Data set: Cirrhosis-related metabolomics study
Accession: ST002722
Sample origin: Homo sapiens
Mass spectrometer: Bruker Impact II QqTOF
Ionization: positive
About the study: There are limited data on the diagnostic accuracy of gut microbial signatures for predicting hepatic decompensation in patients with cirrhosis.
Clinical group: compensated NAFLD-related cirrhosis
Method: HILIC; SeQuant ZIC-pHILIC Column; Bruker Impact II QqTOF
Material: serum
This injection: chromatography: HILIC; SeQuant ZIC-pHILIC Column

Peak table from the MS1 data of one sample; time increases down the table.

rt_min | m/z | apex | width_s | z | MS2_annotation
2.07 | 690.809 | 3.4e3 | 18 | - |
2.07 | 622.433 | 3.3e3 | 21 | 3 |
2.07 | 661.127 | 3.3e3 | 18 | - |
2.07 | 695.149 | 3.3e3 | 24 | 3 |
2.07 | 782.541 | 3.3e3 | 24 | - |
2.07 | 627.104 | 3.2e3 | 21 | 3 |
2.07 | 671.131 | 3.2e3 | 21 | 3 |
2.07 | 607.758 | 3.2e3 | 21 | - |
2.07 | 709.823 | 3.1e3 | 24 | 3 |
2.07 | 729.174 | 3.0e3 | 21 | 3 |
2.07 | 809.562 | 2.9e3 | 33 | - |
2.07 | 882.603 | 2.9e3 | 42 | - |
2.07 | 617.762 | 2.8e3 | 21 | - |
2.07 | 666.129 | 2.8e3 | 15 | 3 |
2.07 | 765.527 | 2.8e3 | 33 | - |
2.07 | 763.196 | 2.6e3 | 18 | - |
2.07 | 447.259 | 2.6e3 | 12 | - |
2.07 | 450.317 | 2.6e3 | 15 | - |
2.07 | 680.808 | 2.6e3 | 12 | 3 |
2.07 | 619.437 | 2.6e3 | 15 | - |
2.12 | 546.384 | 1.0e4 | 24 | 1 |
2.12 | 458.332 | 1.0e4 | 18 | - |
2.12 | 590.410 | 8.9e3 | 21 | 1 | C27H60NO12+
2.12 | 414.306 | 8.0e3 | 18 | - |
2.12 | 547.349 | 6.7e3 | 21 | - |
2.12 | 589.406 | 6.4e3 | 12 | - |
2.12 | 585.271 | 6.1e3 | 27 | 1 |
2.12 | 450.270 | 5.4e3 | 18 | - |
2.12 | 436.255 | 5.1e3 | 15 | - |
2.12 | 370.280 | 4.1e3 | 15 | - |
2.12 | 656.454 | 4.0e3 | 21 | 3 |
2.12 | 838.573 | 3.9e3 | 24 | - |
2.12 | 724.502 | 3.8e3 | 33 | 1 |
2.12 | 768.533 | 3.7e3 | 30 | - |
2.12 | 787.544 | 3.6e3 | 24 | - |
2.12 | 287.186 | 3.5e3 | 18 | - |
2.12 | 529.339 | 3.4e3 | 18 | - |
2.12 | 831.574 | 3.1e3 | 30 | 1 |
2.12 | 777.871 | 3.1e3 | 21 | 3 |
2.12 | 739.177 | 3.0e3 | 24 | 3 |
2.12 | 719.831 | 2.9e3 | 27 | 3 |
2.12 | 733.842 | 2.7e3 | 18 | 3 |
2.12 | 748.853 | 2.7e3 | 24 | 3 |
2.12 | 826.570 | 2.7e3 | 24 | - |
2.12 | 487.336 | 2.7e3 | 21 | - |
2.12 | 860.591 | 2.6e3 | 27 | - |
2.12 | 661.788 | 2.6e3 | 15 | - |
2.12 | 812.557 | 2.6e3 | 24 | - |
2.17 | 303.217 | 1.3e4 | 15 | - |
2.17 | 384.260 | 1.3e4 | 15 | - |
2.17 | 340.234 | 1.2e4 | 15 | - |
2.17 | 428.287 | 9.9e3 | 15 | 1 |
2.17 | 502.358 | 9.7e3 | 21 | - | C23H52NO10+
2.17 | 532.368 | 9.3e3 | 18 | 1 |
2.17 | 634.438 | 8.8e3 | 24 | 1 | C29H64NO13+
2.17 | 309.227 | 8.1e3 | 15 | - |
2.17 | 285.206 | 6.9e3 | 15 | - | C16H29O4+
2.17 | 576.395 | 6.9e3 | 18 | 1 |
2.17 | 678.464 | 6.6e3 | 18 | 1 |
2.17 | 564.377 | 5.7e3 | 21 | - |
2.17 | 462.307 | 5.5e3 | 21 | - |
2.17 | 620.423 | 5.4e3 | 21 | 1 |
2.17 | 722.493 | 5.2e3 | 27 | 1 |
2.17 | 296.208 | 4.6e3 | 12 | - |
2.17 | 824.562 | 3.2e3 | 27 | - |
2.17 | 235.154 | 3.2e3 | 24 | - |
2.17 | 810.553 | 3.0e3 | 18 | - |
2.17 | 259.155 | 3.0e3 | 24 | - |
2.17 | 753.521 | 3.0e3 | 33 | 3 |
2.17 | 705.154 | 3.0e3 | 21 | - |
2.17 | 536.344 | 2.8e3 | 18 | - |
2.17 | 763.857 | 2.6e3 | 21 | - |
2.17 | 783.203 | 2.6e3 | 21 | - |
2.17 | 787.876 | 2.5e3 | 24 | - |
2.21 | 251.186 | 1.6e4 | 15 | - |
2.21 | 289.201 | 1.5e4 | 15 | - | C15H29O5+
2.21 | 444.317 | 1.3e4 | 18 | 1 |
2.21 | 400.291 | 1.3e4 | 18 | - |
2.21 | 228.196 | 1.1e4 | 21 | - | C13H26NO2+
2.21 | 488.343 | 1.1e4 | 21 | - |
2.21 | 356.265 | 8.9e3 | 18 | - |
2.21 | 271.191 | 7.0e3 | 15 | - | C15H27O4+
2.21 | 295.213 | 6.2e3 | 18 | - |
2.21 | 664.451 | 4.8e3 | 18 | - |
2.21 | 562.379 | 4.5e3 | 18 | - |
2.21 | 508.314 | 4.5e3 | 18 | - |
2.21 | 445.281 | 4.2e3 | 21 | - |
2.21 | 339.238 | 4.2e3 | 15 | - |
2.21 | 744.514 | 3.9e3 | 30 | - |
2.21 | 305.197 | 3.7e3 | 12 | - |
2.21 | 708.481 | 3.6e3 | 21 | - |
2.21 | 802.555 | 3.5e3 | 27 | - |
2.21 | 759.526 | 3.5e3 | 30 | - |
2.21 | 788.545 | 3.2e3 | 33 | - |
2.21 | 533.334 | 2.6e3 | 12 | - |
2.21 | 519.318 | 2.5e3 | 18 | - |
2.27 | 275.186 | 4.8e5 | 15 | 1 | C14H27O5+
2.27 | 257.175 | 1.9e5 | 15 | 1 |
2.27 | 292.212 | 2.7e4 | 15 | 1 |
2.27 | 474.328 | 8.5e3 | 18 | 1 |
